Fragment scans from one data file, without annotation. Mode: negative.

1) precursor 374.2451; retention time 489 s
LARGE	374.2451
SMALL	217.0031

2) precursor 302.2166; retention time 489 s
LARGE	76.0231
SMALL	179.9586 191.8335 233.2491 250.9584 295.6914

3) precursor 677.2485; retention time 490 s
LARGE	170.0109 363.4460 371.2952 602.9611 603.0085 628.3753 662.0746

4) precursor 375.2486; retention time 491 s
LARGE	375.2484
MEDIUM	217.0034
SMALL	78.0537 101.0773 105.9479 107.9960 109.9635 129.8913 291.3649 302.7145

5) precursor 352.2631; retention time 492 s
LARGE	272.1298
SMALL	87.0144 102.9402 119.0537 120.1636 177.0526 270.9277 314.2343 346.2516

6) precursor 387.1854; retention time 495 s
LARGE	387.1855
MEDIUM	141.0172
SMALL	96.9612

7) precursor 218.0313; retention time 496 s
LARGE	218.0313
SMALL	86.0110 87.0074 109.9239 174.9925 175.9959

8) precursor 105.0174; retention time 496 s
LARGE	90.2621 97.1319 97.3461

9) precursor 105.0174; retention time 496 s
LARGE	90.2621 97.1319 97.3461

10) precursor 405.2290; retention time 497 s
LARGE	79.0035 83.9640 260.9967 281.0022

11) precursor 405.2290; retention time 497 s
LARGE	79.0035 83.9640 260.9967 281.0022

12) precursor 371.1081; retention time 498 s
LARGE	289.1053
MEDIUM	245.1157
SMALL	290.1083

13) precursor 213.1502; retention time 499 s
LARGE	213.1501
MEDIUM	197.9923
SMALL	79.9578 80.9657 106.1276 133.0661 141.1283 142.9100 143.8296 144.9381 167.1440 192.9909

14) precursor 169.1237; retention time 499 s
LARGE	169.1237
SMALL	77.1014 87.0095 151.0721

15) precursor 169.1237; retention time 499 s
LARGE	169.1237
SMALL	77.1014 87.0095 151.0721

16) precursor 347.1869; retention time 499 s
LARGE	347.1872
SMALL	141.1007 323.0432 342.2585

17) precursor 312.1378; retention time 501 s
LARGE	126.9053 251.1147 252.1158
SMALL	95.1175 253.1105 270.1259

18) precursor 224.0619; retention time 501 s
LARGE	224.0619
MEDIUM	96.9609
SMALL	93.9978 141.0170 142.0204 154.0198 169.0209 171.1299 173.8866 177.9112 180.1472 191.9531

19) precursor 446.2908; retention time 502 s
LARGE	446.2911
SMALL	129.0558 256.1826 299.2234

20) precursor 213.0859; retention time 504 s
LARGE	213.0859
MEDIUM	198.9544
SMALL	96.9606 107.9768 109.0872 168.9891 190.0835 192.9897 203.0422

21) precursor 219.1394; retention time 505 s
LARGE	219.1392
MEDIUM	85.1077 87.0075 89.0061 103.8819
SMALL	89.9369 96.0343 98.1108 100.0416

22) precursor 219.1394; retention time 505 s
LARGE	219.1392
MEDIUM	85.1077 87.0075 89.0061 103.8819
SMALL	89.9369 96.0343 98.1108 100.0416

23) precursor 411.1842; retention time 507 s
LARGE	411.1841
SMALL	75.0463 96.9607 103.8761 130.1347 268.9217 304.9822 370.9951

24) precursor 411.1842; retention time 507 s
LARGE	411.1841
SMALL	75.0463 96.9607 103.8761 130.1347 268.9217 304.9822 370.9951

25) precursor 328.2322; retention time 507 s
LARGE	76.0231

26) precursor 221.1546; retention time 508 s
LARGE	221.1546
SMALL	138.9875

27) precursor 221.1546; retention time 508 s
LARGE	221.1546
SMALL	138.9875

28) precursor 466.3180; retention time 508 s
LARGE	78.0209 86.9344 89.9663 94.0648 95.9475 117.0399 295.7161 321.0889 335.9884 343.3192

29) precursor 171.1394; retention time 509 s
LARGE	171.1394
SMALL	89.0253 127.0769

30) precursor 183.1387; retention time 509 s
LARGE	183.1388
SMALL	112.9855

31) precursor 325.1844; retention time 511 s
LARGE	325.1846
MEDIUM	304.9837
SMALL	75.0384 119.1170 145.0616 149.0045 194.1707 265.1294 284.6903 284.9964

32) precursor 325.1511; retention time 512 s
LARGE	265.1295 304.9837
SMALL	88.9154 193.9304 263.7900

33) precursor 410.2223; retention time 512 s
LARGE	96.9612 98.0299 222.8104 348.8098 393.9948

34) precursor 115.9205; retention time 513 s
LARGE	99.9265
SMALL	78.9712 84.2329 85.6504 89.8139 93.2651 104.7127 110.1440 113.4614

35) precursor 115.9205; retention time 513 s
LARGE	99.9265
SMALL	78.9712 84.2329 85.6504 89.8139 93.2651 104.7127 110.1440 113.4614

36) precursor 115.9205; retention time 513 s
LARGE	99.9265
SMALL	78.9712 84.2329 85.6504 89.8139 93.2651 104.7127 110.1440 113.4614

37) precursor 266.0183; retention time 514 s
LARGE	79.9580 226.0399 230.9972 266.0181
MEDIUM	123.0092
SMALL	202.9662 217.9894 219.0300 233.0819

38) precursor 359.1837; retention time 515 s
LARGE	277.1807 299.1626
SMALL	278.1838 300.1661

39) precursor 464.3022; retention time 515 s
LARGE	464.3024
SMALL	117.0189 126.9705 196.8543 217.0032 218.0067 273.1641 288.8520 320.2688 418.8524 422.9469

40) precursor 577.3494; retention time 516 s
LARGE	299.1624
MEDIUM	277.1805
SMALL	300.1658 577.3508

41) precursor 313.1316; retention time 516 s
LARGE	126.9053 253.1101

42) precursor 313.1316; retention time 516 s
LARGE	126.9053 253.1101

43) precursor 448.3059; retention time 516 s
LARGE	448.3063

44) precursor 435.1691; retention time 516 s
LARGE	375.1485
SMALL	376.1518 435.1697

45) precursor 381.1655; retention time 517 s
LARGE	299.1630
MEDIUM	217.0031
SMALL	277.1808 300.1665 381.1709

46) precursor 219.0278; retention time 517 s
LARGE	219.0280
SMALL	87.0074 114.9098 118.0000 151.9754 154.9647 159.8285 176.9890

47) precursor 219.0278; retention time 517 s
LARGE	219.0280
SMALL	87.0074 114.9098 118.0000 151.9754 154.9647 159.8285 176.9890

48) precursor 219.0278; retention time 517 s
LARGE	219.0280
SMALL	87.0074 114.9098 118.0000 151.9754 154.9647 159.8285 176.9890

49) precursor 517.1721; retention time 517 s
LARGE	375.1485
MEDIUM	217.0028 457.1516
SMALL	270.9258 435.1694 469.1224

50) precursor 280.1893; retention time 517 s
LARGE	280.1892
SMALL	88.0730 96.9608 101.0771 197.9571 237.7879 257.0291 265.8006

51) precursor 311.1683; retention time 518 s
LARGE	251.1143 311.1692
SMALL	75.0092 80.9597 82.9616 85.0302 98.9354 115.0692 151.8633 161.9867 231.0230 293.0102
